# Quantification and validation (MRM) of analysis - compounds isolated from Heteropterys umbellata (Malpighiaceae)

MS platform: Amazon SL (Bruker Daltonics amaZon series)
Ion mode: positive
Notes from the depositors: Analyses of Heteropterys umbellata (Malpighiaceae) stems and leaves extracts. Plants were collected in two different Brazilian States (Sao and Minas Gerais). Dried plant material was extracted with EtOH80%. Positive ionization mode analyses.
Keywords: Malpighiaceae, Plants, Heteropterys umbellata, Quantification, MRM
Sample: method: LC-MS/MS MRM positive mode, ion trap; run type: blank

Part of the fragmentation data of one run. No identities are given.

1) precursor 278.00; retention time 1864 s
276.01: 23
278.02: 100
278.30: 11

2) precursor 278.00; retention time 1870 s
276.14: 39
278.04: 100
278.28: 42

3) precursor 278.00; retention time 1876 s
276.10: 67
278.06: 100
278.28: 46

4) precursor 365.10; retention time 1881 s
362.91: 17
364.91: 86
365.20: 100

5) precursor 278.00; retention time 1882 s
276.03: 59
278.09: 100

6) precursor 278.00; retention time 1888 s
276.05: 76
276.19: 9
277.91: 56
278.17: 100

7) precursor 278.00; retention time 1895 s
276.05: 80
276.19: 10
277.93: 30
278.21: 100

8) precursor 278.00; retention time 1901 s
276.17: 50
278.15: 100
278.26: 13

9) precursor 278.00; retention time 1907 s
276.09: 47
276.23: 17
278.15: 100

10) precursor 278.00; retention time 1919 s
276.14: 19
278.02: 100

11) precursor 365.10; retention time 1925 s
363.22: 27
365.19: 100

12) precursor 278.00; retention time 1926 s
276.08: 5
278.07: 100

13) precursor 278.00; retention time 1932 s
276.12: 27
278.05: 100

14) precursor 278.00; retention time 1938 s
276.12: 31
277.83: 100
278.07: 81
278.38: 53

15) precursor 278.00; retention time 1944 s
276.04: 30
277.95: 100
278.25: 44
278.39: 14

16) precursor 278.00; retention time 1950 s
276.04: 27
277.98: 100
278.23: 55

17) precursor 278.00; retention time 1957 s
276.07: 41
277.71: 3
278.22: 100

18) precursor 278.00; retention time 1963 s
276.06: 83
277.71: 4
278.21: 100

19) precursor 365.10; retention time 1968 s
363.10: 11
365.15: 100

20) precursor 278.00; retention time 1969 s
276.18: 100
278.04: 27
278.29: 49

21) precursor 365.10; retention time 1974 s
363.18: 5
365.14: 100

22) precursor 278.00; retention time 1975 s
276.19: 100
278.22: 99

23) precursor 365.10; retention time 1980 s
363.13: 29
365.15: 100

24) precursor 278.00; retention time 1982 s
276.18: 46
278.16: 100

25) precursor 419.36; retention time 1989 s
123.22: 49
137.14: 42
151.21: 13
153.07: 13
161.14: 11
179.01: 21
196.97: 66
197.38: 8
198.59: 12
211.03: 37
213.02: 35
223.17: 10
236.99: 11
255.05: 48
256.20: 9
270.07: 11
271.01: 34
285.12: 12
286.95: 29
302.07: 10
312.07: 13
325.07: 10
327.26: 9
330.10: 21
340.70: 10
345.10: 100
345.53: 11
355.32: 17
361.00: 15
371.15: 15
383.20: 19
392.32: 10
397.07: 8
399.90: 17
401.11: 40
404.07: 14

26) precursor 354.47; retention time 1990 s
222.99: 3
295.15: 5
313.28: 12
331.28: 100
331.68: 14
332.77: 3
335.19: 4
354.38: 15
354.75: 3

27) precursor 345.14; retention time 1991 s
123.19: 68
123.66: 4
137.07: 37
137.54: 3
139.07: 16
196.95: 15
198.95: 43
211.07: 46
236.95: 100
237.43: 7
270.95: 36
271.41: 3
301.95: 53
302.41: 4

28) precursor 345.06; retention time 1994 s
123.27: 22
123.69: 5
137.15: 15
138.07: 4
151.20: 5
155.95: 6
165.07: 12
178.97: 20
181.07: 5
194.07: 10
196.95: 53
197.33: 7
211.01: 22
212.83: 6
231.07: 10
232.95: 12
240.07: 5
243.07: 3
254.82: 5
268.07: 9
271.05: 100
271.52: 7
275.70: 5
281.20: 8
298.87: 13
299.96: 5
302.07: 14
309.07: 10
312.07: 10
316.20: 10
317.70: 4
326.18: 10
327.15: 72
327.59: 6
329.06: 4
345.17: 88

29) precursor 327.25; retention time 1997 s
77.55: 3
121.44: 4
143.32: 6
147.07: 5
153.23: 4
153.94: 3
161.20: 5
165.23: 5
167.22: 4
169.07: 4
174.94: 11
182.07: 3
197.08: 11
213.94: 4
222.95: 5
225.20: 6
240.07: 4
240.81: 4
241.84: 4
245.07: 4
249.23: 4
251.02: 9
252.07: 4
252.98: 14
254.18: 6
255.07: 3
265.07: 4
279.07: 3
281.05: 18
294.20: 7
303.29: 16
308.11: 14
309.18: 45
309.59: 5
327.19: 100
327.62: 11

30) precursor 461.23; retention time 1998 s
139.56: 32
165.20: 26
181.16: 59
184.94: 46
195.17: 33
197.06: 49
213.05: 38
214.87: 23
220.95: 51
223.95: 29
237.17: 54
253.29: 45
255.08: 79
255.94: 25
269.07: 45
270.97: 35
285.00: 90
288.94: 31
291.07: 23
311.16: 25
312.07: 24
312.98: 36
325.23: 30
327.12: 37
329.00: 68
352.04: 34
369.09: 25
373.12: 26
373.99: 37
386.09: 74
387.17: 55
415.19: 39
425.16: 54
443.11: 81
443.41: 33
444.19: 100

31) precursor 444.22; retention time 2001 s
208.95: 7
283.95: 8
338.70: 5
385.19: 5
387.12: 100
387.54: 11
388.19: 10
412.32: 10
415.07: 12

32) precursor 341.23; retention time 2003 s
111.34: 6
123.19: 11
137.30: 5
162.94: 6
165.32: 8
176.95: 7
180.99: 18
183.05: 17
191.08: 6
192.96: 14
194.19: 6
196.32: 9
197.10: 10
208.07: 6
209.00: 52
209.44: 5
211.07: 5
219.07: 7
220.20: 5
226.91: 8
236.98: 13
249.01: 5
255.20: 4
266.94: 24
277.20: 10
279.96: 7
283.19: 7
284.94: 6
289.20: 4
304.07: 5
305.82: 7
322.18: 23
323.26: 60
323.69: 5
341.17: 100
341.58: 10

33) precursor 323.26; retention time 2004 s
203.20: 65
203.63: 5
211.07: 14
253.17: 6
304.17: 3
305.11: 100
305.53: 9

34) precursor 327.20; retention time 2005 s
99.36: 9
174.93: 67
175.33: 9
179.16: 3
227.07: 7
245.15: 3
249.27: 3
250.93: 100
251.33: 13
251.79: 5
253.07: 5
267.16: 4
308.23: 6
309.15: 14
309.47: 3
327.23: 31
327.59: 8

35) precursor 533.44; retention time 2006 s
161.07: 20
165.69: 55
180.57: 25
218.95: 15
224.95: 33
230.82: 21
243.07: 18
244.07: 10
251.20: 38
255.19: 20
261.07: 30
262.70: 29
280.95: 43
310.20: 17
329.32: 18
330.20: 63
344.23: 25
369.45: 16
373.96: 45
378.32: 15
387.32: 66
405.33: 100
417.82: 44
425.95: 38
452.46: 32
457.70: 18
459.82: 11
461.82: 25
478.96: 45
487.86: 84
496.07: 34
497.95: 50
511.45: 11
513.70: 15
515.07: 28
527.82: 39

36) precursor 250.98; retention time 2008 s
98.45: 16
99.28: 36
99.70: 3
172.94: 3
174.94: 100
175.32: 20
175.90: 7
